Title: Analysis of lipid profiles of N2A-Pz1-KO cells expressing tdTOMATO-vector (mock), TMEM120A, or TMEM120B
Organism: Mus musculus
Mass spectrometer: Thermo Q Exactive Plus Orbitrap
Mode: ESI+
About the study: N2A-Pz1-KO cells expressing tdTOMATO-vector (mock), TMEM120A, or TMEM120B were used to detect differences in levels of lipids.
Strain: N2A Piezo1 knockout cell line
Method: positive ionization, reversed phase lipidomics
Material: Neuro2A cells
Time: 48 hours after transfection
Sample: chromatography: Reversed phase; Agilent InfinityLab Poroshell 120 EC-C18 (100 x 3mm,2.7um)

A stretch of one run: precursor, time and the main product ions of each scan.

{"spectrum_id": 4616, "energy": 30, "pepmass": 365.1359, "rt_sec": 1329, "moz": [66.0946,97.0383,126.0527,185.0417,203.0526,243.0993,307.2723,365.1365], "intensity": [38,72,93,253,593,49,60,999]}

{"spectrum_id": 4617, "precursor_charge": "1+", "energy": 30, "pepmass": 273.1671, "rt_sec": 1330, "moz": [58.9508,97.0355,99.0518,107.9665,229.7845,273.1665], "intensity": [15,29,16,25,15,999]}

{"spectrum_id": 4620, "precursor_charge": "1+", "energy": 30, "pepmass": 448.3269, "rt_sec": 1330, "moz": [71.0366,88.1125,97.0393,113.0598], "intensity": [29,999,53,39]}

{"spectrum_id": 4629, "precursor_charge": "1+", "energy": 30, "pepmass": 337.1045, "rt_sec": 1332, "moz": [74.0451,78.0390,97.0347,104.9925,143.8791,151.8564,170.8631,337.1038], "intensity": [32,33,34,104,36,33,37,999]}

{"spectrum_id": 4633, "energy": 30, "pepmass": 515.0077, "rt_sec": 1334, "moz": [73.0530,97.0345,97.0399,99.1175,104.9926,136.1620,157.8278,186.9951,268.9976,290.2678], "intensity": [145,58,52,45,999,46,50,869,787,50]}

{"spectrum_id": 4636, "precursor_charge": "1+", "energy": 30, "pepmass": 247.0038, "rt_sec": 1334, "moz": [70.0029,71.9930,82.9454,89.9881,97.0350,104.9926,164.9200,187.9778,205.0036,205.9874,215.0889,247.0038], "intensity": [10,77,111,10,26,999,207,16,25,39,40,18]}

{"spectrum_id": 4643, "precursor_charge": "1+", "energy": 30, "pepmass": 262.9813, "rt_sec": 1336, "moz": [97.0374,101.0087,104.9925,110.9091,119.0189,161.0286,161.0654,164.9201,179.0399,179.0758,180.8950,180.9786], "intensity": [27,23,999,12,70,72,66,15,41,16,14,20]}

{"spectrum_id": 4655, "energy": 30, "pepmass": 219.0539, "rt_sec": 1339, "moz": [56.9655,98.9757,116.9860,134.9964,140.0015,153.0067,158.0125,158.9959,159.0329,177.0068,177.0430,195.0172,219.0570], "intensity": [12,999,699,339,34,26,21,15,22,115,88,27,22]}

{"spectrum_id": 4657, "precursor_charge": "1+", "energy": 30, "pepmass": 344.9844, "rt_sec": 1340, "moz": [50.0671,71.9658,71.9703,96.9958,97.0356,104.9925,166.9863,180.9782,261.0302,262.9811,300.1078,306.9626], "intensity": [17,68,66,17,45,999,18,27,34,635,20,19]}

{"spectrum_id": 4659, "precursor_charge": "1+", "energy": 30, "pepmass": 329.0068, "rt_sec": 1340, "moz": [63.9498,88.9784,97.0367,98.9849,104.9925,164.9200,210.0113,222.0235,246.9234,247.0034], "intensity": [28,27,51,36,999,262,28,28,79,448]}

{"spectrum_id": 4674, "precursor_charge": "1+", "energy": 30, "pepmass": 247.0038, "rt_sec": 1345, "moz": [97.0377,104.9926,164.9199,205.0032,205.9874,215.0885,247.0031], "intensity": [17,999,102,23,39,12,29]}

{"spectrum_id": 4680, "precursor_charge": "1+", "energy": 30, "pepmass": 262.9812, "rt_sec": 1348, "moz": [101.0087,104.9926,119.0190,161.0290,161.0658,179.0398,180.9783,198.9886,262.9810], "intensity": [15,999,32,29,32,18,20,13,30]}

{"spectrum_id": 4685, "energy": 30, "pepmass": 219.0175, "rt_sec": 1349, "moz": [98.9757,116.9860,134.9964,140.0017,153.0069,158.0122,158.9962,159.0327,177.0068,177.0430,195.0172,195.0536], "intensity": [999,680,327,30,26,22,14,16,130,71,37,11]}

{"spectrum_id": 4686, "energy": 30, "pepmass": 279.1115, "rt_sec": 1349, "moz": [57.0707,98.9757,116.9860,149.0232,167.0336,177.0067], "intensity": [253,22,11,999,23,19]}

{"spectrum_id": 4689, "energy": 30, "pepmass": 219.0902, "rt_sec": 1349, "moz": [98.9757,116.9860,134.9963,140.0016,153.0068,158.0122,158.9960,159.0326,177.0067,177.0429,195.0172], "intensity": [999,679,314,30,24,23,15,16,136,68,34]}

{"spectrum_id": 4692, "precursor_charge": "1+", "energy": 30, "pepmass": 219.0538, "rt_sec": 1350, "moz": [98.9757,116.9860,134.9964,140.0017,153.0069,158.0122,158.9963,159.0327,177.0067,177.0429,195.0174], "intensity": [999,675,312,30,25,21,15,18,138,67,38]}

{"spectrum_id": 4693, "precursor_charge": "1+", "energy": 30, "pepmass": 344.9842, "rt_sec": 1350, "moz": [97.0341,97.0390,104.9926,180.9781,198.9897,243.0190,261.0299,262.9810,344.9839], "intensity": [16,13,999,27,15,24,157,585,24]}

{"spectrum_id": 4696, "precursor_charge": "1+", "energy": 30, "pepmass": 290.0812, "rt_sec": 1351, "moz": [64.9781,78.0600,97.0365,118.8467,145.9664,163.9772,169.9671,181.1744,187.9768,205.9874,228.0080,228.2629,230.0242,246.0187,248.0343], "intensity": [39,21,52,17,38,38,20,20,277,999,21,22,24,161,208]}

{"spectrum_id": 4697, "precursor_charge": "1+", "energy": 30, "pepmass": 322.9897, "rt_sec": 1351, "moz": [97.0382,104.9927,125.8678,164.9208,173.9131,180.9778,198.9883,222.0050,258.9986,262.9813,277.0065,280.9613,322.9897], "intensity": [233,239,129,572,135,999,710,139,177,173,123,174,401]}

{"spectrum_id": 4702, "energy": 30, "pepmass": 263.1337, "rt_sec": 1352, "moz": [101.0085,104.9926,119.0190,161.0295,161.0657,179.0399,179.0765,180.9782,198.9885], "intensity": [19,999,36,34,38,24,10,20,17]}

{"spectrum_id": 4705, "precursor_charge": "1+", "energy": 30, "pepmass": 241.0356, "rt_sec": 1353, "moz": [57.0705,83.0221,83.0862,95.0858,97.0367,97.1016,98.9757,101.0969,102.1281,107.0859,116.9861,134.9963,156.9624,156.9747,169.1908,180.9780,196.9935,198.9877], "intensity": [36,41,39,50,47,42,999,27,47,25,542,195,110,38,27,157,41,186]}

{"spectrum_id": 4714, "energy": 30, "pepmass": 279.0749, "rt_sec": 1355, "moz": [57.0707,98.9756,104.9926,116.9861,149.0231,167.0336,177.0067], "intensity": [247,39,18,21,999,19,28]}

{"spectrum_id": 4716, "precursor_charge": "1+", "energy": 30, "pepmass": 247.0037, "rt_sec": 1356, "moz": [97.0353,104.9926,107.9146,159.8373,164.9209,187.9769,205.0033,205.9874,215.0885,215.2027,221.2139,247.0032], "intensity": [25,999,14,13,20,22,50,104,22,15,22,27]}

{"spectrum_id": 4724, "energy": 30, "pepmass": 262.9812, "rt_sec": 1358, "moz": [98.9757,101.0088,104.9926,119.0191,161.0293,161.0654,179.0403,179.0758,180.9782,198.9884,262.9807], "intensity": [12,11,999,37,45,35,19,11,15,24,37]}

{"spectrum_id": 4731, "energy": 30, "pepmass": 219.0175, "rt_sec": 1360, "moz": [98.9756,116.9860,134.9963,140.0016,153.0068,158.0122,158.9961,159.0325,177.0066,177.0428,195.0172], "intensity": [999,681,306,30,24,21,18,17,148,62,34]}

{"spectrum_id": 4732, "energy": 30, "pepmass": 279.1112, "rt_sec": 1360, "moz": [57.0707,98.9756,104.9927,116.9860,149.0231,167.0336,177.0068], "intensity": [246,47,24,24,999,20,32]}

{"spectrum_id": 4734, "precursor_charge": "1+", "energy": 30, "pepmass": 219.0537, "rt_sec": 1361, "moz": [98.9757,116.9860,134.9963,140.0016,153.0067,158.0122,158.9962,159.0325,177.0067,177.0428,195.0173], "intensity": [999,619,239,26,17,16,17,17,136,57,33]}

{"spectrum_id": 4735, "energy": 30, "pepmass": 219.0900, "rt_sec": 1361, "moz": [98.9757,116.9860,134.9963,140.0016,153.0069,158.0122,158.9962,159.0325,177.0066,177.0428,195.0172], "intensity": [999,673,306,30,23,19,16,17,141,61,34]}

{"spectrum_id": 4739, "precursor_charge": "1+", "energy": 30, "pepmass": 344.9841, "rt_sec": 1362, "moz": [97.0383,104.9926,113.0216,180.9787,183.2039,198.9888,243.0199,261.0306,262.9810,303.0022,344.9836], "intensity": [36,999,15,33,18,31,52,195,654,20,55]}

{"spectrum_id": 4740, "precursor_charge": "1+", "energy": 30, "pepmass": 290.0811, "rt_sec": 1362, "moz": [98.9758,145.9663,147.9642,163.9769,169.9656,187.9767,205.9874,228.0078,230.0240,246.0186,248.0340,254.8909], "intensity": [21,40,13,42,29,300,999,23,21,187,220,15]}

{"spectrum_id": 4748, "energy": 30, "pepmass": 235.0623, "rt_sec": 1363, "moz": [90.9482,114.9474,119.0188,121.0076,132.9581,132.9792,134.9583,139.0184,149.9610,150.9686,152.9688,155.9736,161.0291,161.0658,168.9793,173.9844,174.9680,174.9897,175.0050,192.9788,192.9997,193.0162], "intensity": [22,14,27,12,999,29,16,14,12,938,38,36,18,17,19,19,72,20,65,129,85,55]}

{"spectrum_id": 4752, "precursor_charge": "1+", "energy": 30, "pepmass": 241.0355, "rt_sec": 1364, "moz": [56.9655,69.0708,83.0220,95.0858,97.0358,98.9757,116.9860,134.9962,137.1319,140.0009,156.9623,156.9743,180.9784,184.1344,196.9940,198.9883,217.0243], "intensity": [31,28,76,40,44,999,531,216,25,26,64,33,192,25,60,187,24]}

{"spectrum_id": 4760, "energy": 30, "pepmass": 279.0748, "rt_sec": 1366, "moz": [57.0707,98.9757,104.9927,116.9860,149.0231,167.0335,177.0068], "intensity": [255,55,22,27,999,22,41]}

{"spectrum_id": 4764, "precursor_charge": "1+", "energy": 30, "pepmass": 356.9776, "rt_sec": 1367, "moz": [51.9159,69.0440,97.0393,180.9779,198.9883,262.8947,286.8944], "intensity": [198,206,305,816,999,276,272]}

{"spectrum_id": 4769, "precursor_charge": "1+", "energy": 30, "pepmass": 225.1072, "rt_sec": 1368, "moz": [83.0218,88.1124,95.0857,97.0371,99.0036,102.0864,102.1282,123.0033,141.0136,155.0295,158.9764,159.0244,163.0179,164.0294,181.0286,183.0241,183.0606,225.1097], "intensity": [13,10,13,17,18,11,72,146,999,11,63,18,37,33,23,118,19,38]}

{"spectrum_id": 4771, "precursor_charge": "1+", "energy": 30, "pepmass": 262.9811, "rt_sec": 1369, "moz": [98.9757,104.9926,116.9860,119.0189,161.0293,161.0654,179.0405,180.9776,198.9893,262.9813], "intensity": [32,999,17,29,34,22,21,20,13,42]}

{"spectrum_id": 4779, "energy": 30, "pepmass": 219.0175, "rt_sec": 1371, "moz": [98.9756,116.9860,134.9963,140.0016,153.0068,158.0121,158.9962,159.0325,177.0066,177.0427,195.0171], "intensity": [999,669,297,31,22,20,18,14,148,56,33]}

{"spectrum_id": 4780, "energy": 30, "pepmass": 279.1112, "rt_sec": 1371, "moz": [57.0707,98.9756,104.9926,116.9859,149.0231,167.0334,177.0067,195.0176], "intensity": [258,51,27,26,999,21,34,10]}

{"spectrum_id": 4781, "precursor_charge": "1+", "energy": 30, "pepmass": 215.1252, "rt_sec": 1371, "moz": [74.0971,97.0348,133.8290,146.9738,173.0115,215.1250], "intensity": [130,36,28,44,28,999]}

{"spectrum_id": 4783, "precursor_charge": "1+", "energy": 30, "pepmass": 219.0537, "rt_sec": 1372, "moz": [98.9757,116.9860,134.9964,140.0016,153.0068,158.0123,158.9961,159.0326,177.0067,177.0428,195.0172], "intensity": [999,606,236,25,18,15,19,13,138,53,34]}

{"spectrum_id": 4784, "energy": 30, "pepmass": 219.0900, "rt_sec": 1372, "moz": [98.9757,116.9860,134.9963,140.0016,153.0068,158.0122,158.9961,159.0325,177.0067,177.0428,195.0172], "intensity": [999,659,301,30,23,21,17,15,156,59,37]}

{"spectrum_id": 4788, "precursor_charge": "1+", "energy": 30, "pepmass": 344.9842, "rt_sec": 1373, "moz": [97.0370,98.9757,99.9512,104.9926,123.9345,180.9783,198.9882,243.0216,261.0307,262.9811,302.9355,309.8350,344.9831], "intensity": [51,33,20,999,19,97,46,24,102,712,37,22,78]}

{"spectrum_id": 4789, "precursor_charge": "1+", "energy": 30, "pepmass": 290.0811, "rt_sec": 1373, "moz": [97.0348,98.9759,116.9860,145.9665,163.9767,169.9655,172.9894,187.9767,205.9874,228.0086,230.0240,246.0188,248.0341], "intensity": [25,14,13,51,47,22,28,325,999,42,47,163,202]}

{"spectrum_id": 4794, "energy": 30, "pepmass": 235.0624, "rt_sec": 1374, "moz": [90.9481,97.0370,114.9475,119.0191,121.0079,132.9582,132.9794,134.9588,139.0179,149.9608,150.9687,152.9693,155.9739,161.0296,168.9785,173.9847,174.9686,175.0043,192.9790,192.9995,193.0163,211.0036], "intensity": [21,13,15,15,13,999,21,12,16,12,904,39,39,14,17,22,66,63,129,48,61,14]}

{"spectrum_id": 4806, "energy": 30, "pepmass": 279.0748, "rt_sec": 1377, "moz": [57.0707,98.9757,104.9925,116.9861,149.0232,167.0338,177.0067], "intensity": [245,48,28,25,999,23,34]}

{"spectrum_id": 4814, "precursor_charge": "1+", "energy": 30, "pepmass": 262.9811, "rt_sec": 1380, "moz": [72.0825,97.0375,98.9758,101.0087,104.9926,116.9861,119.0193,134.9967,161.0288,161.0661,179.0402,180.9789,198.9887,262.9808], "intensity": [26,12,46,10,999,29,29,11,31,21,11,21,16,50]}

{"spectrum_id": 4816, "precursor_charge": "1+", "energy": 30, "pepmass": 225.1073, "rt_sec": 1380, "moz": [97.0352,99.0035,102.1282,104.9923,123.0033,141.0137,146.0191,158.9765,159.0247,163.0179,164.0298,165.0139,181.0286,183.0241,183.0606,225.1094], "intensity": [10,11,46,11,181,999,13,61,19,33,29,18,34,119,22,19]}

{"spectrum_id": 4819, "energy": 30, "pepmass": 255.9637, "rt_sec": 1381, "moz": [65.8956,89.0600,93.8973,97.0355,133.0859,239.1478], "intensity": [264,999,260,394,558,776]}

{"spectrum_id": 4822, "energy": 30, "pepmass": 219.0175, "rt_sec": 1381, "moz": [98.9757,116.9860,134.9963,140.0017,153.0068,158.0122,158.9961,159.0325,177.0067,177.0428,195.0172], "intensity": [999,668,302,32,24,20,19,14,160,56,37]}

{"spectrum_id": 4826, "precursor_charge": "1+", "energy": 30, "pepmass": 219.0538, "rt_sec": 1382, "moz": [98.9757,116.9860,134.9963,140.0016,153.0068,158.0123,158.9962,159.0326,177.0066,177.0427,195.0172], "intensity": [999,659,278,30,22,18,18,15,158,53,37]}

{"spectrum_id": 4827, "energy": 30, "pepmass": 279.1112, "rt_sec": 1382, "moz": [57.0707,98.9757,104.9926,116.9861,149.0231,167.0336,177.0068], "intensity": [248,38,28,16,999,21,26]}

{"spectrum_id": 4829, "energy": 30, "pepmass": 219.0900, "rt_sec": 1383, "moz": [98.9757,116.9860,134.9963,140.0016,153.0068,158.0123,158.9961,159.0326,177.0066,177.0427,195.0172], "intensity": [999,672,318,30,25,20,20,13,163,52,36]}

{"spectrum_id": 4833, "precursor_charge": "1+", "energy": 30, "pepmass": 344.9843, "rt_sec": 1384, "moz": [97.0372,104.9926,180.9785,198.9884,261.0295,262.9532,262.9809,301.0078,302.9381,302.9691,344.9835], "intensity": [58,999,84,63,83,36,618,20,48,26,76]}

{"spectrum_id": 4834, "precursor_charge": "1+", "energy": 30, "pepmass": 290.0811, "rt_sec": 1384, "moz": [72.9183,72.9222,82.8838,97.0362,104.9923,106.0798,127.9554,140.1728,145.9667,163.9768,169.9657,172.9893,187.9767,205.9874,228.0069,230.0242,246.0178,248.0342], "intensity": [37,23,16,28,17,16,18,15,51,31,25,18,329,999,24,42,145,234]}

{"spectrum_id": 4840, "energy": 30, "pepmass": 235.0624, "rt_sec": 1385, "moz": [90.9480,101.0601,114.9476,132.9582,132.9794,134.9590,139.0176,149.9606,150.9686,152.9692,155.9739,161.0285,161.0653,167.9715,173.9844,174.9679,174.9897,175.0038,192.9786,192.9993,193.0135], "intensity": [20,12,16,999,23,12,15,22,995,21,49,10,13,11,21,59,14,70,166,38,48]}

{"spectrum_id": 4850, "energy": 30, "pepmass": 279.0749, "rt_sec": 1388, "moz": [57.0707,98.9757,104.9925,116.9861,149.0231,167.0336,177.0068], "intensity": [260,38,29,21,999,22,31]}

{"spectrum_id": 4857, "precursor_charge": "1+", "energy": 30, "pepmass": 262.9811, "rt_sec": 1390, "moz": [72.0803,98.9758,104.9926,116.9861,119.0190,134.9959,161.0295,161.0660,179.0398,180.9787,198.9892,262.9812], "intensity": [30,80,999,30,19,11,26,22,15,18,16,50]}

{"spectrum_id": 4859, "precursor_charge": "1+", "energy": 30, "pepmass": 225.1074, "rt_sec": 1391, "moz": [102.1280,104.9927,123.0033,141.0136,158.9765,159.0241,163.0183,164.0296,165.0137,181.0283,183.0241,183.0604,225.1095], "intensity": [27,10,177,999,45,19,37,30,15,31,128,17,17]}

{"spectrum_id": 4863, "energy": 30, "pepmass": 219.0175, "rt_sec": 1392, "moz": [98.9757,116.9860,134.9963,140.0016,153.0068,158.0121,158.9962,159.0325,177.0066,177.0427,195.0172], "intensity": [999,667,313,27,21,21,19,13,162,49,41]}

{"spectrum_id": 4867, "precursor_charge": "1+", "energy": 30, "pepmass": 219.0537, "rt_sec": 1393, "moz": [98.9757,116.9860,134.9964,140.0017,153.0068,158.0123,158.9962,159.0326,177.0067,177.0428,195.0173], "intensity": [999,660,299,30,23,22,16,12,150,49,38]}

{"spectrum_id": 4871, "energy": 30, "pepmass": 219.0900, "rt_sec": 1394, "moz": [98.9756,116.9860,134.9963,140.0016,153.0067,158.0122,158.9961,159.0325,177.0065,177.0426,195.0171], "intensity": [999,676,315,30,24,21,17,12,158,48,38]}

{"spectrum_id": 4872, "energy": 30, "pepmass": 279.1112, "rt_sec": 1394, "moz": [57.0707,98.9756,104.9926,116.9860,149.0231,167.0336,177.0068], "intensity": [246,35,34,19,999,23,31]}

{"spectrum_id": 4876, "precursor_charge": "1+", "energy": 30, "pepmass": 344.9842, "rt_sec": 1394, "moz": [97.0371,98.9755,104.9926,114.0852,135.9687,180.9785,190.9540,198.9885,261.0298,262.9810,326.3960,344.9833], "intensity": [55,29,999,27,30,129,30,86,72,707,30,92]}
